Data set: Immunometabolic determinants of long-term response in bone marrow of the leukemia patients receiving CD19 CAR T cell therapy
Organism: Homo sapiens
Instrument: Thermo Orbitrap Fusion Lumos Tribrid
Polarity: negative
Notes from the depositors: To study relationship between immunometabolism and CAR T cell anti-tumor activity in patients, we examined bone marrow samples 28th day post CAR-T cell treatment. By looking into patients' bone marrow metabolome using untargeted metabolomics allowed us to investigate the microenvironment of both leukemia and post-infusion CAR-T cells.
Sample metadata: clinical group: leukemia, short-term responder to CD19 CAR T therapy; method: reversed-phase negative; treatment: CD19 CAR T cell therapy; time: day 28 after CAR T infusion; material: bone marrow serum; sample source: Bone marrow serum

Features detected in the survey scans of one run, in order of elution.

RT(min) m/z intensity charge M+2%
1.49 693.0879 8.3e5 - -
1.49 501.0333 6.9e5 - -
1.49 727.0445 5.5e5 - -
1.49 711.0495 5.3e5 1 -
1.49 536.0381 5.2e5 - -
1.49 373.0062 5.2e5 - -
1.49 248.9357 5.1e5 - -
1.49 541.0252 5.1e5 1 -
1.49 535.0386 4.4e5 - -
1.49 521.0390 4.1e5 1 -
1.49 424.9457 4.1e5 - -
1.49 454.0182 4.0e5 - -
1.49 512.0230 3.9e5 - -
1.49 165.0058 3.5e5 - -
1.49 434.9740 3.1e5 - -
1.49 456.9569 3.0e5 - -
1.49 264.9518 3.0e5 - -
1.49 724.0157 2.8e5 - -
1.49 257.0165 2.8e5 - -
1.49 178.2954 2.7e5 - -
1.49 669.0621 2.2e5 - -
1.49 558.0205 2.0e5 - -
1.49 264.9977 1.9e5 - -
1.49 591.9649 1.9e5 - -
1.49 870.0601 1.7e5 - -
1.50 313.0429 1.3e6 - -
1.50 124.1219 5.5e5 - -
1.50 286.1748 4.8e5 - -
1.50 119.0350 3.3e5 - -
1.50 286.9704 2.9e5 - -
1.50 373.0261 2.9e5 - -
1.50 557.0208 1.8e5 - -
1.51 391.0013 8.3e5 - -
1.51 399.9960 6.8e5 - -
1.51 174.0408 5.5e5 - -
1.51 306.9384 4.4e5 - -
1.51 580.9982 4.3e5 - -
1.51 286.9800 2.4e5 - -
1.51 367.0252 1.9e5 - -
1.51 423.0369 1.8e5 - -
1.52 146.9831 1.2e6 - -
1.52 199.8050 1.0e6 - -
1.52 213.8893 9.9e5 - -
1.52 160.8422 7.2e5 - -
1.52 162.8393 7.2e5 - -
1.52 255.8222 6.8e5 - -
1.52 257.8192 6.1e5 - -
1.52 215.8862 5.8e5 - -
1.52 157.8631 5.4e5 - -
1.52 268.9782 5.3e5 - -
1.52 313.0047 4.7e5 - -
1.52 125.8732 4.2e5 - -
1.52 159.8602 4.0e5 - -
1.52 735.9906 3.9e5 - -
1.52 148.9802 3.7e5 - -
1.52 447.0151 3.6e5 - -
1.52 203.0142 3.6e5 - -
1.52 127.8703 3.2e5 - -
1.52 334.9866 3.0e5 - -
1.52 242.9790 2.9e5 - -
1.52 208.9833 2.8e5 - -
1.52 269.0878 2.7e5 - -
1.52 234.9147 2.5e5 - -
1.52 171.9469 2.5e5 - -
1.52 188.9496 2.2e5 - -
1.52 495.9540 2.1e5 - -
1.52 232.9756 2.1e5 - -
1.52 424.0364 1.9e5 - -
1.52 232.9139 1.9e5 - -
1.53 157.0119 1.2e6 - -
1.53 114.0272 9.6e5 - -
1.53 147.0300 5.7e5 - -
1.53 319.9099 2.7e5 - -
1.53 196.9569 2.1e5 - -
1.53 448.9466 1.9e5 - -
1.53 407.0370 1.9e5 - -
1.53 218.9823 1.7e5 - -
1.54 385.0552 9.8e5 1 -
1.54 307.0587 6.2e5 - -
1.54 328.9933 4.5e5 - -
1.54 359.9700 3.6e5 - -
1.54 584.0132 3.2e5 - -
1.54 337.9882 2.6e5 - -
1.54 329.0403 2.4e5 - -
1.54 315.0041 2.0e5 - -
1.54 593.0273 1.8e5 - -
1.54 321.9069 1.8e5 - -
1.54 415.9850 1.7e5 - -
1.55 349.9886 8.9e5 1 -
1.55 553.0345 8.7e5 1 -
1.55 253.0035 5.9e5 - -
1.55 457.0433 5.6e5 - -
1.55 609.0222 4.8e5 - -
1.55 316.9522 4.0e5 - -
1.55 363.0735 3.5e5 - -
1.55 780.0630 2.6e5 - -
1.55 175.0250 2.5e5 - -
1.55 571.0448 2.4e5 - -
1.55 653.0957 2.2e5 - -
1.55 255.0006 2.1e5 - -
1.55 151.0071 2.1e5 - -
1.55 586.0432 1.9e5 - -
1.55 601.9749 1.8e5 1 -
1.55 585.0446 1.8e5 - -
1.55 435.0140 1.3e6 1 -
1.55 112.0151 1.2e6 - -
1.55 465.9906 1.1e6 1 -
1.55 177.0344 1.0e6 - -
1.55 509.1176 9.3e5 1 -
1.55 529.0570 8.5e5 - -
1.55 530.0564 8.2e5 - -
1.55 631.1136 7.4e5 - -
1.55 412.0732 6.7e5 - -
1.55 294.9701 6.7e5 1 -
1.55 749.0867 6.4e5 1 -
1.55 176.0281 6.1e5 - -
1.55 217.0268 5.4e5 - -
1.55 456.9960 4.9e5 1 -
1.55 151.0551 4.6e5 - -
1.55 132.0382 3.9e5 - -
1.55 662.0434 3.8e5 1 -
1.55 565.0575 3.6e5 1 -
1.55 482.0419 3.3e5 - -
1.55 196.0435 2.9e5 - -
1.55 684.0249 2.8e5 - -
1.55 771.0688 2.6e5 - -
1.55 617.9699 2.3e5 - -
1.55 322.9248 2.3e5 - -
1.55 780.0165 2.1e5 - -
1.55 429.0441 2.0e5 - -
1.55 415.0556 2.0e5 - -
1.55 345.9634 1.8e5 - -
1.55 249.9721 1.7e5 - -
1.55 801.9982 1.7e5 - -
1.55 316.9261 1.6e5 - -
1.56 583.0149 6.3e5 - -
1.56 456.0092 6.1e5 1 -
1.56 526.0317 3.9e5 - -
1.56 442.0135 3.0e5 - -
1.56 408.0481 2.3e5 - -
1.56 513.0042 2.3e5 - -
1.56 636.0361 1.8e5 - -
1.56 437.9884 1.8e5 - -
1.56 561.0322 1.7e5 - -
1.56 473.0469 1.7e5 - -
1.56 540.0473 1.7e5 - -
1.56 508.9795 1.7e5 - -
1.57 134.8947 1.1e6 - -
1.57 173.0093 8.1e5 1 -
1.57 184.9549 5.5e5 - -
1.57 745.0614 4.1e5 1 -
1.57 129.0194 3.7e5 - -
1.57 658.0180 3.4e5 1 -
1.57 525.0322 2.8e5 - -
1.57 411.0312 2.1e5 - -
1.57 144.9914 1.8e5 - -
1.57 767.0433 1.7e5 - -
1.58 430.9889 1.1e6 1 -
1.58 461.9657 8.7e5 1 -
1.58 558.0040 6.8e5 1 -
1.58 435.9587 6.7e5 1 -
1.58 451.9842 5.6e5 - -
1.58 314.9944 5.3e5 - -
1.58 136.8918 3.8e5 - -
1.58 572.2799 3.8e5 - -
1.58 505.0928 3.6e5 - -
1.58 427.0109 3.4e5 - -
1.58 453.0181 3.3e5 - -
1.58 290.9451 3.2e5 - -
1.58 623.0633 3.0e5 - -
1.58 549.0093 2.9e5 1 -
1.58 653.9930 2.1e5 - -
1.58 293.0119 2.0e5 - -
1.58 203.9665 2.0e5 - -
1.58 776.0377 1.9e5 - -
1.58 448.9458 1.8e5 - -
1.59 263.0323 3.7e5 - -
1.59 330.9725 3.1e5 - -
1.60 121.0444 3.2e5 - -
1.60 326.9474 1.9e5 - -
1.61 283.9330 8.6e5 - -
1.61 452.9708 4.9e5 1 -
1.61 285.0143 4.0e5 - -
1.61 213.0016 3.0e5 - -
1.61 310.9693 2.4e5 - -
1.61 457.9407 2.2e5 1 -
1.61 312.9273 2.1e5 - -
1.62 289.9369 1.0e6 - -
1.62 279.9079 5.7e5 - -
1.62 256.9721 5.0e5 - -
1.62 252.9470 3.4e5 - -
1.62 248.9785 3.3e5 - -
1.62 285.9301 3.1e5 - -
1.62 280.9891 2.4e5 - -
1.62 319.9097 2.2e5 - -
1.62 270.9602 2.1e5 - -
1.62 122.8942 2.0e5 - -
1.62 483.9473 1.9e5 - -
1.62 361.9494 1.9e5 - -
1.62 281.9049 1.7e5 - -
